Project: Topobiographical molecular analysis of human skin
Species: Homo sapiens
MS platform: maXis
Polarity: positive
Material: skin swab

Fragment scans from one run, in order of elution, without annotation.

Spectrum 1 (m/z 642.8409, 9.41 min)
117.090 [44] 173.154 [52] 214.157 [29] 233.172 [48] 243.174 [29] 297.279 [37] 636.809 [100] 637.151 [75] 637.485 [71] 637.823 [34] 638.476 [43] 638.804 [80] 639.132 [38] 639.470 [34]

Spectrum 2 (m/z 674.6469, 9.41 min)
173.157 [8] 195.146 [8] 214.148 [6] 255.232 [9] 259.849 [7] 272.180 [8] 283.263 [100] 284.266 [19] 311.298 [20] 365.137 [7] 433.359 [8] 572.914 [6] 637.938 [7] 657.611 [9]

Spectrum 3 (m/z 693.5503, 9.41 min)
117.091 [35] 173.150 [45] 233.171 [37] 262.254 [37] 264.267 [35] 310.316 [40] 326.300 [38] 593.118 [35] 677.643 [34] 687.247 [37] 690.679 [51] 691.267 [38] 691.509 [100] 691.685 [62]

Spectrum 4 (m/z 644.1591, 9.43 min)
115.112 [25] 117.091 [18] 173.155 [26] 233.178 [19] 330.742 [12] 636.817 [34] 637.151 [27] 637.485 [31] 637.811 [20] 638.459 [21] 638.800 [23] 639.141 [26] 642.168 [14] 642.491 [100]

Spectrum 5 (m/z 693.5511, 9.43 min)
117.092 [56] 173.154 [88] 233.172 [100] 264.267 [86] 282.280 [64] 685.018 [75] 686.018 [55] 686.251 [53] 688.026 [53] 690.672 [84] 691.245 [75] 691.517 [92] 691.685 [70] 692.004 [67]

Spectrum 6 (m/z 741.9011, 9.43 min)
115.113 [10] 117.092 [15] 173.153 [17] 175.132 [10] 231.198 [10] 233.173 [18] 298.738 [8] 309.277 [40] 310.278 [10] 739.226 [56] 739.560 [100] 739.642 [9] 739.898 [64] 740.230 [33]

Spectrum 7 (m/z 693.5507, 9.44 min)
115.111 [100] 117.092 [79] 173.154 [96] 175.132 [44] 292.309 [55] 685.019 [49] 685.525 [64] 687.254 [71] 687.489 [40] 690.551 [44] 690.673 [41] 691.258 [43] 691.510 [77] 692.024 [56]

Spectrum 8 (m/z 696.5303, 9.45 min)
173.152 [19] 231.196 [8] 282.280 [9] 300.297 [10] 356.784 [11] 487.329 [10] 678.668 [10] 685.505 [9] 686.038 [9] 692.982 [11] 693.531 [100] 693.603 [9] 694.033 [88] 694.530 [40]

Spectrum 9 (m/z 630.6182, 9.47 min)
175.131 [6] 232.181 [6] 233.169 [13] 241.216 [18] 255.230 [15] 283.261 [100] 284.264 [12] 297.276 [12] 311.291 [7] 339.328 [7] 355.069 [8] 464.828 [6] 613.579 [9] 628.476 [8]

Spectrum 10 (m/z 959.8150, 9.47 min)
115.105 [12] 173.155 [21] 301.218 [13] 347.298 [14] 603.569 [16] 659.520 [20] 660.525 [21] 955.216 [24] 955.725 [47] 956.221 [29] 956.721 [30] 957.196 [98] 957.695 [100] 958.198 [60]

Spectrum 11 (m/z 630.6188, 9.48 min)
117.090 [8] 133.088 [7] 241.218 [19] 255.230 [14] 269.243 [7] 283.261 [100] 284.265 [35] 285.266 [9] 311.295 [8] 311.351 [9] 429.108 [7] 613.573 [9] 614.581 [8] 628.434 [18]

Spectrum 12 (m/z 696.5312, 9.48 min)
115.109 [10] 116.115 [6] 117.090 [11] 173.150 [15] 233.175 [6] 327.754 [6] 678.674 [7] 685.020 [8] 685.520 [12] 687.990 [6] 693.529 [100] 694.032 [93] 694.427 [6] 694.536 [54]

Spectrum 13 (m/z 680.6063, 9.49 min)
173.150 [53] 180.114 [39] 233.176 [39] 337.097 [41] 365.136 [100] 366.136 [50] 551.337 [53] 675.827 [55] 676.997 [45] 677.580 [39] 677.604 [41] 678.260 [41] 678.487 [62] 678.502 [66]

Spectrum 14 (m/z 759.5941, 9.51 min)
117.090 [91] 173.154 [100] 175.133 [72] 233.175 [94] 235.145 [32] 308.240 [34] 425.304 [36] 447.295 [36] 505.340 [43] 737.496 [37] 752.900 [43] 756.538 [33] 756.569 [37] 757.887 [33]

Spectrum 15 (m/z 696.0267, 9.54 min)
173.152 [10] 231.188 [4] 282.279 [5] 300.291 [4] 371.243 [5] 678.666 [7] 685.020 [8] 685.514 [5] 686.018 [5] 687.997 [5] 693.534 [100] 693.593 [4] 694.033 [66] 694.241 [4]

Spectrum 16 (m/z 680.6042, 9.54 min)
173.154 [46] 175.134 [100] 269.721 [55] 283.268 [59] 284.268 [39] 289.233 [49] 299.240 [51] 311.227 [38] 338.107 [38] 341.267 [37] 365.135 [89] 366.137 [55] 663.451 [45] 678.529 [55]

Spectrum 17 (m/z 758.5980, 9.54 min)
117.090 [100] 157.117 [38] 173.153 [46] 175.133 [98] 214.154 [51] 231.202 [61] 291.209 [43] 429.287 [40] 447.299 [44] 467.318 [40] 754.893 [63] 755.211 [40] 755.555 [77] 756.524 [46]

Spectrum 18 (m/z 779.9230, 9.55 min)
115.112 [40] 117.092 [37] 173.153 [46] 175.132 [27] 272.195 [19] 289.239 [18] 297.278 [25] 419.994 [17] 724.862 [21] 772.585 [28] 777.695 [23] 777.918 [66] 778.104 [23] 778.256 [100]

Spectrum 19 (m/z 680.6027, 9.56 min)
173.150 [47] 175.129 [52] 231.198 [47] 233.173 [89] 272.707 [41] 284.271 [48] 285.265 [60] 337.099 [100] 347.283 [47] 365.131 [51] 366.144 [45] 663.448 [58] 677.650 [48] 678.520 [75]

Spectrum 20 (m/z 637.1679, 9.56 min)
115.110 [9] 117.088 [8] 173.153 [15] 232.185 [10] 233.176 [11] 269.723 [8] 270.732 [6] 291.216 [8] 298.741 [10] 328.268 [7] 330.252 [7] 365.785 [7] 634.484 [7] 635.557 [100]

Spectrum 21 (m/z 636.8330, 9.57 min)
115.112 [72] 173.151 [71] 175.131 [64] 231.198 [100] 233.173 [91] 270.219 [69] 290.238 [50] 298.743 [72] 301.223 [57] 321.258 [50] 327.762 [60] 356.776 [72] 385.799 [62] 473.376 [66]

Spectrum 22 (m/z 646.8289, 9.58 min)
115.111 [9] 117.090 [16] 173.151 [10] 175.133 [9] 233.175 [9] 637.483 [9] 638.466 [17] 638.800 [16] 639.132 [10] 643.159 [12] 644.143 [100] 644.477 [84] 644.811 [62] 645.146 [22]

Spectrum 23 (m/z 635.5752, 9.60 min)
117.092 [97] 173.154 [100] 175.131 [67] 231.195 [72] 233.171 [90] 241.223 [58] 243.174 [58] 269.716 [69] 283.264 [79] 283.302 [57] 284.261 [63] 289.238 [73] 327.757 [61] 465.353 [55]

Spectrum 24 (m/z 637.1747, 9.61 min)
115.113 [6] 117.090 [12] 173.154 [11] 175.132 [6] 231.193 [6] 233.173 [13] 241.195 [5] 272.191 [5] 298.733 [5] 299.240 [5] 327.757 [7] 330.243 [5] 439.337 [5] 635.557 [100]

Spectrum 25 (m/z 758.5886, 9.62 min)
115.109 [68] 117.091 [100] 173.152 [68] 175.133 [55] 356.784 [62] 447.289 [49] 495.318 [56] 621.421 [49] 622.401 [44] 753.579 [67] 754.241 [53] 754.876 [67] 755.892 [82] 756.187 [44]

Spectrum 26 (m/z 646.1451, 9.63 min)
117.090 [13] 173.152 [21] 636.819 [10] 637.151 [18] 637.481 [12] 638.466 [18] 638.802 [13] 639.138 [10] 642.490 [18] 642.827 [28] 643.160 [26] 643.492 [17] 644.143 [100] 644.479 [88]

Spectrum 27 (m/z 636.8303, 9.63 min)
115.112 [52] 117.091 [51] 137.109 [33] 173.154 [57] 174.154 [47] 175.131 [45] 231.191 [75] 233.175 [49] 269.717 [100] 272.195 [42] 289.240 [40] 327.765 [40] 359.950 [52] 451.686 [33]

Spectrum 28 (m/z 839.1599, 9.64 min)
115.112 [40] 117.093 [29] 159.137 [32] 173.154 [45] 174.151 [27] 233.176 [33] 283.229 [29] 371.240 [34] 737.498 [30] 835.158 [32] 835.569 [31] 836.162 [33] 836.626 [100] 837.292 [34]

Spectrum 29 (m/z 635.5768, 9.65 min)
117.091 [32] 173.155 [100] 175.132 [58] 214.153 [39] 231.196 [56] 233.172 [94] 269.720 [74] 272.202 [39] 272.695 [38] 284.264 [48] 289.237 [36] 298.744 [33] 301.211 [34] 633.605 [33]

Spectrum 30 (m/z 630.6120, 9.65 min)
157.120 [4] 173.153 [4] 255.232 [13] 283.261 [100] 283.317 [4] 284.264 [17] 285.272 [5] 297.281 [6] 311.292 [9] 312.297 [4] 375.347 [7] 613.577 [13] 614.581 [6] 630.606 [7]

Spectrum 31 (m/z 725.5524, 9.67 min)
115.111 [14] 117.090 [13] 173.153 [14] 174.156 [9] 714.036 [9] 721.534 [19] 721.865 [55] 722.201 [33] 722.546 [100] 722.868 [22] 723.054 [73] 723.186 [55] 723.524 [42] 723.848 [27]

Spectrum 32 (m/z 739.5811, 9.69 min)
115.111 [73] 117.089 [99] 157.118 [27] 173.153 [100] 231.193 [56] 233.177 [57] 289.234 [30] 733.559 [28] 733.888 [29] 734.228 [30] 735.203 [27] 735.873 [36] 736.564 [26] 737.552 [41]

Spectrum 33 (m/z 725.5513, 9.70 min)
115.110 [10] 117.090 [13] 173.153 [22] 231.194 [7] 233.171 [7] 721.529 [21] 721.865 [46] 722.202 [28] 722.547 [100] 722.866 [17] 723.054 [88] 723.184 [42] 723.544 [39] 723.850 [16]

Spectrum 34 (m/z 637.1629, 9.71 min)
115.112 [12] 117.089 [13] 173.153 [13] 175.129 [7] 233.175 [6] 241.202 [10] 250.196 [6] 269.722 [11] 291.217 [10] 298.735 [11] 321.249 [8] 328.755 [7] 349.257 [7] 635.557 [100]

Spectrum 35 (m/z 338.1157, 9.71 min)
122.104 [86] 301.178 [100]

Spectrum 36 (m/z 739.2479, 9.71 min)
115.109 [100] 117.091 [80] 173.151 [89] 175.132 [43] 231.193 [44] 233.173 [100] 311.221 [44] 429.272 [50] 733.886 [81] 735.197 [91] 735.541 [67] 736.210 [48] 736.567 [60] 737.578 [46]

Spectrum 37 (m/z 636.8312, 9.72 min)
115.112 [48] 117.091 [46] 173.153 [73] 175.132 [60] 231.196 [63] 233.176 [65] 243.173 [48] 250.200 [63] 269.719 [61] 270.218 [100] 270.719 [49] 299.239 [65] 330.738 [50] 385.805 [47]

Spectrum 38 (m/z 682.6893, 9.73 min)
115.080 [11] 250.251 [8] 282.279 [17] 286.278 [8] 365.136 [18] 366.146 [9] 663.652 [8] 664.446 [10] 675.516 [8] 677.846 [8] 679.457 [11] 679.587 [100] 680.586 [49] 681.179 [12]

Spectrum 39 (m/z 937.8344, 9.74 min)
121.102 [22] 263.231 [17] 339.287 [19] 601.520 [100] 602.519 [53] 603.531 [81] 604.540 [35] 619.524 [17] 881.760 [16] 883.775 [97] 884.781 [61] 885.782 [19] 919.800 [27] 920.793 [16]

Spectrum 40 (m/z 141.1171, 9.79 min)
112.086 [29] 113.089 [4] 116.968 [4] 141.113 [100]

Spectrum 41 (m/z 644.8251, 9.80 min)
115.112 [15] 117.090 [20] 173.154 [17] 233.173 [18] 298.738 [11] 636.815 [25] 637.150 [38] 637.480 [20] 638.468 [25] 638.800 [25] 639.136 [14] 642.489 [80] 642.825 [100] 643.159 [65]

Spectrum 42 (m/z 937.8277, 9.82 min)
107.084 [19] 111.119 [10] 123.119 [14] 135.118 [19] 231.189 [11] 601.518 [100] 602.524 [51] 603.533 [27] 604.537 [27] 619.527 [11] 620.516 [12] 883.779 [78] 884.776 [30] 885.788 [12]

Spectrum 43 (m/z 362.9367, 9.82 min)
107.967 [25] 158.964 [37] 163.076 [100] 165.083 [23] 201.045 [24] 226.222 [23] 226.953 [24]

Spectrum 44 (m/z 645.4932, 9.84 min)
117.091 [28] 173.152 [37] 233.172 [19] 269.717 [25] 636.816 [34] 637.149 [28] 637.482 [19] 638.465 [33] 638.802 [18] 639.141 [22] 642.490 [87] 642.824 [100] 643.160 [98] 643.493 [40]
